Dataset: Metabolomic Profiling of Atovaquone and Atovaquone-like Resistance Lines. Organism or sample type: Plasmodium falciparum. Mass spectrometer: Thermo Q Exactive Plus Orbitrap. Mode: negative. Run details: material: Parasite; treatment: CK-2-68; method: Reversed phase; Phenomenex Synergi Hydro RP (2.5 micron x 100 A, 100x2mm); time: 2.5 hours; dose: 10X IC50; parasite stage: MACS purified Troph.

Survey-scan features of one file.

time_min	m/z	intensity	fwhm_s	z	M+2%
1.30	419.258	3.5e5	6	-	-
1.30	161.045	3.4e5	11	1	-
1.30	423.172	2.0e5	8	-	-
1.30	337.017	1.6e5	11	-	-
1.30	237.038	9.1e4	7	-	-
1.32	616.209	5.1e5	6	1	-
1.33	237.055	3.4e5	9	-	-
1.33	419.086	2.0e5	7	-	-
1.33	269.124	1.3e5	11	-	-
1.33	312.141	9.7e4	4	-	-
1.34	328.128	2.5e5	9	-	-
1.34	181.047	2.4e5	6	-	-
1.34	181.097	2.4e5	3	-	-
1.34	237.064	1.5e5	3	-	-
1.34	562.180	1.1e5	7	-	-
1.34	546.217	1.1e5	6	-	-
1.34	237.058	9.8e4	5	-	-
1.34	600.221	9.6e4	7	-	-
1.35	320.075	4.3e5	8	1	-
1.35	219.045	3.0e5	7	-	-
1.35	89.024	3.0e5	4	-	-
1.35	237.125	1.3e5	6	-	-
1.35	606.238	1.1e5	5	-	-
1.35	301.117	1.1e5	6	-	-
1.35	799.275	9.5e4	6	-	-
1.36	149.045	1.5e5	17	-	-
1.36	286.081	1.1e5	11	-	-
1.36	450.168	9.4e4	6	-	-
1.37	561.177	6.3e5	7	-	-
1.37	364.138	3.6e5	6	-	-
1.37	422.143	2.7e5	6	1	-
1.37	422.154	2.2e5	6	-	-
1.37	96.970	1.6e5	4	-	-
1.37	101.024	1.5e5	8	-	-
1.37	785.303	1.3e5	6	-	-
1.37	274.141	9.6e4	12	-	-
1.38	603.223	2.5e5	8	1	-
1.38	422.162	9.9e4	10	-	-
1.38	547.204	9.7e4	6	-	-
1.38	181.102	9.6e4	3	-	-
1.38	324.095	8.9e4	6	-	-
1.39	272.090	5.5e5	10	1	-
1.39	505.157	4.0e5	7	1	-
1.39	297.122	3.9e5	7	1	-
1.39	228.064	2.3e5	12	-	-
1.39	211.010	2.3e5	19	-	-
1.39	117.929	2.0e5	7	-	-
1.39	181.049	1.6e5	5	-	-
1.39	237.130	1.6e5	5	-	-
1.39	294.119	1.4e5	8	-	-
1.39	426.149	1.1e5	7	-	-
1.39	122.985	1.1e5	11	-	-
1.40	506.144	2.1e5	8	-	-
1.40	464.097	1.7e5	8	-	-
1.40	387.145	1.5e5	6	-	-
1.40	270.111	1.4e5	12	-	-
1.40	370.140	1.3e5	8	-	-
1.40	142.016	1.1e5	10	-	-
1.41	371.137	4.8e5	7	1	-
1.41	115.059	1.6e5	8	-	-
1.42	400.093	2.6e5	13	-	-
1.42	203.104	9.6e4	8	-	-
1.43	170.022	2.2e5	12	-	-
1.44	244.130	1.6e5	6	-	-
1.44	257.088	1.5e5	9	-	-
1.44	196.059	1.3e5	9	-	-
1.45	118.051	5.1e5	4	1	-
1.45	281.105	2.6e5	4	1	-
1.45	399.198	2.0e5	5	1	-
1.45	285.119	1.9e5	6	1	22
1.45	271.103	1.4e5	7	-	-
1.46	222.015	7.2e5	10	-	-
1.46	217.119	7.1e5	7	1	-
1.46	373.165	4.3e5	7	1	-
1.46	227.077	3.1e5	7	1	-
1.46	191.073	1.8e5	5	-	-
1.46	278.124	1.7e5	6	1	-
1.46	405.081	1.6e5	7	-	-
1.46	327.177	1.3e5	5	-	-
1.46	502.161	1.3e5	10	-	-
1.46	154.027	1.2e5	11	-	-
1.46	507.148	1.1e5	6	-	-
1.46	303.013	9.8e4	9	-	-
1.47	250.129	1.8e5	5	-	-
1.47	369.188	1.7e5	5	1	-
1.48	154.062	1.3e5	11	-	-
1.48	237.989	1.0e5	10	-	-
1.49	598.249	1.1e5	6	-	-
1.49	401.097	1.1e5	9	-	-
1.49	145.098	8.9e4	27	-	-
1.50	324.083	5.6e5	9	1	-
1.50	187.109	4.3e5	7	1	-
1.50	255.108	1.8e5	8	-	-
1.50	165.077	1.6e5	6	-	-
1.50	276.085	1.1e5	6	-	-
1.50	653.282	9.1e4	8	1	-
1.51	304.018	1.0e5	8	-	-
1.52	304.080	1.6e5	8	1	-
1.52	497.186	1.1e5	6	1	-
1.53	401.160	5.8e5	12	-	-
1.53	209.067	4.0e5	8	1	-
1.54	199.038	1.8e5	7	-	-
1.54	526.172	1.1e5	6	1	-
1.54	316.151	1.1e5	4	-	-
1.54	251.113	9.9e4	5	-	-
1.55	283.105	1.8e5	5	1	-
1.55	229.083	1.2e5	6	-	-
1.56	376.152	3.4e5	6	1	-
1.56	279.073	2.7e5	6	-	-
1.56	381.141	1.5e5	6	1	-
1.56	276.109	1.0e5	6	-	-
1.58	271.107	1.3e5	4	-	-
1.58	402.199	2.1e5	6	1	-
1.58	337.136	2.0e5	5	1	-
1.58	362.081	9.7e4	7	-	-
1.60	280.078	3.8e5	7	1	-
1.60	214.049	3.2e5	6	-	-
1.60	212.060	2.4e5	5	-	-
1.60	193.072	1.7e5	8	-	-
1.60	274.061	1.6e5	6	1	-
1.60	184.059	1.2e5	7	-	-
1.60	208.119	1.0e5	7	-	-
1.61	271.022	3.6e5	11	-	-
1.62	393.071	1.3e5	9	1	-
1.63	211.001	5.5e5	11	-	-
1.64	282.156	2.4e5	5	1	-
1.65	201.025	4.6e5	2	-	-
1.65	267.133	4.3e5	5	1	-
1.66	292.140	1.5e5	5	-	-
1.66	291.073	1.4e5	6	-	-
1.66	301.026	9.3e4	6	-	-
1.67	310.151	7.0e5	5	1	-
1.67	279.133	5.6e5	5	1	-
1.67	311.138	4.4e5	6	1	-
1.67	224.060	2.3e5	7	-	-
1.67	388.153	2.0e5	6	1	-
1.67	220.119	9.4e4	7	-	-
1.67	160.061	9.4e4	6	-	-
1.68	361.136	1.3e5	6	1	-
1.69	292.078	3.4e5	8	1	-
1.69	226.049	2.4e5	7	1	9
1.69	286.061	1.8e5	7	1	-
1.69	196.059	9.2e4	7	-	-
1.72	294.156	2.8e5	7	1	-
1.72	374.081	9.7e4	8	-	-
1.73	162.077	4.5e5	114	-	-
1.73	148.061	3.0e5	110	-	-
1.73	222.098	1.5e5	110	1	-
1.73	288.182	1.4e5	118	-	-
1.73	191.056	1.3e5	10	-	-
1.74	213.124	2.8e5	9	1	-
1.75	211.082	1.1e5	7	-	-
1.78	173.093	6.1e5	7	1	2
1.78	247.049	3.0e5	21	1	-
1.78	255.096	1.1e5	7	-	-
1.79	238.994	1.2e5	32	-	-
1.80	320.997	1.2e5	24	-	-
1.83	305.023	3.8e5	37	-	-
1.84	381.009	1.1e5	38	1	-
1.84	387.026	9.5e4	12	1	-
1.85	169.048	2.9e5	21	-	-
1.86	177.077	9.9e4	6	-	-
1.89	96.970	4.8e5	29	-	-
1.90	287.962	1.0e5	7	1	-
1.91	312.050	3.1e5	7	1	5
1.91	319.077	2.7e5	5	1	9
1.91	246.021	1.6e5	7	1	-
1.91	331.110	1.1e5	6	-	-
1.92	149.047	4.4e5	7	1	5
1.92	330.123	2.7e5	6	1	-
1.92	306.033	1.6e5	7	-	-
1.92	394.053	9.0e4	7	-	-
1.94	244.032	1.6e5	6	-	-
1.94	116.972	9.0e4	38	-	-
1.99	169.048	2.9e5	6	1	-
2.03	132.012	2.2e5	4	-	-
2.03	214.016	1.2e5	4	-	-
2.06	96.970	4.3e5	9	-	-
2.07	335.090	1.3e5	4	1	-
2.10	196.074	1.8e5	6	-	-
2.13	169.048	3.0e5	21	-	-
2.14	217.119	6.0e5	11	1	-
2.14	156.103	2.8e5	77	-	-
2.15	96.970	4.8e5	6	-	-
2.15	299.006	4.5e5	39	-	-
2.15	141.092	2.3e5	63	-	-
2.15	341.183	1.6e5	16	-	-
2.15	218.006	1.5e5	37	-	-
2.15	236.971	1.4e5	38	-	-
2.15	135.045	1.1e5	85	-	-
2.16	500.236	2.7e5	6	1	-
2.20	127.001	2.6e5	42	-	-
2.20	166.051	1.9e5	11	1	-
2.24	409.099	5.0e5	24	-	-
2.28	198.932	2.0e5	38	-	-
2.29	178.973	1.9e5	38	-	-
2.29	181.010	1.8e5	95	-	-
2.32	308.125	1.6e5	5	1	-
2.36	180.088	6.2e5	66	-	-
2.36	294.094	3.4e5	16	-	-
2.36	370.080	1.2e5	18	-	-
2.37	130.102	1.6e5	2	1	-
2.38	130.077	9.9e4	5	-	-
2.40	222.135	2.3e5	7	-	-
2.40	576.283	1.2e5	4	1	-
2.41	312.166	4.5e5	7	1	-
2.41	261.182	3.0e5	5	1	-
2.41	359.150	2.2e5	7	1	-
2.41	131.084	1.6e5	7	-	-
2.41	313.153	1.5e5	8	1	-
2.41	430.223	1.2e5	5	1	-
2.41	374.115	1.1e5	7	-	-
2.42	436.240	2.9e5	5	1	-
2.42	365.167	2.8e5	8	-	-
2.42	228.064	2.8e5	20	-	-
2.42	188.046	2.0e5	10	-	-
2.42	250.046	1.9e5	9	-	-
2.42	299.138	1.8e5	6	1	10
2.42	434.136	1.1e5	7	1	-
2.42	505.209	9.8e4	5	-	-
2.48	198.075	1.9e5	17	-	-
2.48	231.135	1.6e5	5	1	-
2.49	373.209	1.5e5	4	1	-
2.51	305.023	1.0e5	6	-	-
2.52	299.006	2.6e5	6	1	-
2.52	415.124	2.0e5	16	1	-
2.55	333.049	1.9e5	7	1	-
2.57	181.072	5.9e5	2	-	-
2.57	288.076	5.3e5	22	-	-
2.57	270.005	4.1e5	7	1	3
2.57	130.073	1.3e5	2	-	-
2.58	359.150	2.4e5	7	1	-
2.58	303.041	1.9e5	8	1	-
2.58	281.137	1.8e5	4	1	-
2.58	363.062	1.3e5	9	1	-
2.58	303.119	1.3e5	5	1	-
2.59	436.240	2.2e5	5	1	-
2.59	430.223	1.4e5	5	1	-
2.59	130.106	1.0e5	5	-	-
2.61	222.135	2.8e5	8	1	-
2.61	434.136	1.4e5	6	1	-
2.61	299.138	1.4e5	6	-	-
2.61	251.161	1.0e5	7	-	-
2.61	576.283	9.5e4	5	1	-
2.62	312.166	4.8e5	8	1	-
2.62	100.934	3.0e5	78	-	-
2.62	118.927	2.6e5	98	-	-
2.62	131.084	2.5e5	7	-	-
2.62	486.220	2.1e5	5	1	-
2.62	293.172	1.1e5	7	-	-
2.63	103.040	2.2e5	112	-	-
2.63	487.252	1.3e5	7	1	-
2.63	480.203	9.6e4	6	1	-
2.63	349.117	9.5e4	6	1	-
2.64	536.199	1.0e5	6	1	-
2.65	130.097	1.7e5	6	-	-
2.65	130.072	1.5e5	5	-	-
2.65	182.073	1.0e5	7	1	-
2.65	276.054	6.2e5	8	1	5
2.65	182.071	1.6e5	7	1	-
2.65	399.096	1.2e5	5	1	-
2.65	409.129	1.1e5	7	1	-
2.65	586.178	9.1e4	5	1	-
2.67	319.984	2.4e5	9	1	-
2.67	300.025	1.4e5	9	1	-
2.67	272.114	1.0e5	8	1	-
2.67	415.146	9.9e4	9	1	-
2.68	278.043	1.9e5	8	-	-
2.68	338.056	1.8e5	8	-	-
2.68	191.073	1.5e5	20	-	-
2.68	238.025	1.1e5	8	-	-
2.68	163.040	9.9e4	8	-	-
2.74	344.073	1.3e5	7	1	-
2.75	115.921	5.1e5	92	1	-
2.78	217.083	3.0e5	8	1	-
2.78	215.140	1.2e5	7	-	-
2.81	203.104	9.5e4	7	-	-
2.82	233.078	5.0e5	7	1	-
2.82	260.089	3.1e5	7	1	-
2.82	271.055	2.8e5	10	1	-
2.82	274.949	2.1e5	8	-	-
2.82	288.977	2.0e5	8	1	-
2.82	293.037	9.9e4	10	-	-
2.83	293.021	2.6e5	8	-	-
2.83	347.072	2.2e5	6	1	-
2.83	136.028	2.1e5	7	1	-
2.83	233.008	1.2e5	7	-	-
2.84	299.037	2.3e5	9	1	-
2.84	271.070	1.1e5	6	1	-
2.85	293.052	5.8e5	6	1	-
2.85	92.025	2.1e5	7	-	-
2.85	375.055	9.9e4	6	1	-
2.85	218.038	9.0e4	8	-	-
2.87	375.024	9.2e4	9	1	-
2.89	460.180	1.1e5	9	1	-
2.92	246.073	3.5e5	8	1	-
2.93	134.047	5.2e5	7	1	-
2.93	181.072	3.9e5	30	-	-
2.93	285.070	1.2e5	8	1	-
2.96	301.065	1.1e5	9	1	-
3.02	130.944	4.8e5	93	-	-
3.02	232.975	4.8e5	36	-	-
3.02	169.048	2.8e5	34	-	-
3.02	214.988	2.4e5	8	1	35
3.02	274.918	1.4e5	21	-	-
3.02	202.987	1.3e5	22	-	-
3.07	178.973	2.1e5	22	-	-
3.07	217.119	9.9e4	6	-	-
3.08	381.009	1.1e5	19	-	-
3.09	234.976	4.9e5	34	-	-
3.09	299.006	4.7e5	22	1	-
3.09	198.932	2.4e5	21	-	-
3.09	127.001	2.1e5	24	-	-
3.09	236.971	2.0e5	32	-	-
3.09	218.006	2.0e5	33	1	-
3.09	305.023	1.7e5	20	-	-
3.10	203.973	1.4e5	35	-	-
3.12	247.093	9.6e4	9	1	-
3.15	201.025	1.0e5	35	-	-
3.17	207.967	4.5e5	49	-	-
3.17	291.989	3.5e5	49	1	-
3.17	336.120	1.8e5	5	1	-
3.17	156.945	1.1e5	40	-	-
3.17	260.089	9.8e4	10	-	-
3.18	96.970	5.8e5	68	-	-
3.18	263.994	4.0e5	36	-	-
3.18	412.220	2.9e5	6	1	-
3.18	395.191	1.5e5	6	1	-
3.18	135.045	1.0e5	35	-	-
3.21	201.124	2.2e5	7	1	-
3.24	250.031	3.7e5	5	1	-
3.24	326.017	1.4e5	5	-	-
3.25	168.028	7.0e5	6	1	-
3.25	244.014	5.4e5	6	1	-
3.25	159.939	3.6e5	42	-	-
3.25	141.092	2.6e5	63	-	-
3.25	266.005	1.9e5	9	-	-
3.25	204.004	9.4e4	5	-	-
3.25	359.045	9.3e4	7	-	-
3.26	285.964	3.6e5	6	1	-
3.26	353.028	1.6e5	5	1	-
3.27	258.978	1.3e5	8	-	-
3.28	337.063	6.5e5	12	1	-
3.29	300.120	2.4e5	7	1	-
3.29	233.078	1.6e5	9	-	-
3.29	412.134	4.5e5	6	1	-
3.30	331.055	2.7e5	11	1	8
3.30	343.024	1.3e5	7	-	-
3.30	146.009	1.2e5	3	-	-
3.30	216.961	1.1e5	6	-	-
3.30	506.098	9.9e4	9	-	-
3.31	331.046	6.0e5	25	1	-
3.31	114.934	4.3e5	87	-	-
3.31	484.116	2.8e5	8	1	-
3.31	118.933	1.1e5	253	-	-
3.31	161.935	1.1e5	10	-	-
3.31	194.906	9.7e4	8	-	-
3.32	146.077	2.8e5	7	-	-
3.32	349.019	1.7e5	10	-	-
3.32	500.081	1.7e5	9	-	-
3.33	244.022	6.7e5	22	-	-
3.33	146.022	4.1e5	10	-	-
3.33	478.099	3.7e5	19	1	-
3.33	146.014	3.6e5	5	-	-
3.33	515.045	1.6e5	16	-	-
3.33	202.981	1.3e5	15	-	-
3.34	146.078	2.9e5	2	-	-
3.36	129.039	6.5e5	6	-	-
3.36	146.022	4.3e5	2	1	-
3.36	246.971	3.8e5	8	1	-
3.36	347.018	2.1e5	18	-	-
3.36	146.009	2.0e5	5	-	-
3.36	243.976	1.9e5	16	-	-
3.37	148.052	3.1e5	14	-	-
3.37	96.970	3.0e5	6	-	-
3.37	493.063	2.7e5	13	1	-
3.37	146.020	2.2e5	8	-	-
3.37	133.014	1.3e5	17	-	-
3.37	587.205	1.2e5	9	1	-
3.38	734.258	2.0e5	7	-	-
3.39	145.795	4.1e5	3	-	-
3.39	146.069	3.0e5	12	-	-
3.39	146.298	2.1e5	7	-	-
3.39	146.296	1.9e5	7	-	-
3.39	130.039	9.0e4	10	-	-
3.40	146.024	6.7e5	3	1	-
3.40	146.068	6.4e5	7	-	-
3.40	146.078	4.1e5	3	-	-
3.40	146.009	3.7e5	7	-	-
3.40	146.082	2.3e5	5	-	-
3.40	145.996	2.1e5	3	-	-
3.40	129.019	1.5e5	7	-	-
3.41	146.071	2.8e5	8	-	-
3.41	295.103	1.5e5	9	-	-
3.43	227.960	1.5e5	15	-	-
3.44	184.971	1.6e5	15	-	-
3.45	215.960	1.6e5	16	-	-
3.45	115.076	1.4e5	304	-	-
3.45	401.169	1.3e5	7	1	-
3.46	246.971	3.3e5	8	-	-
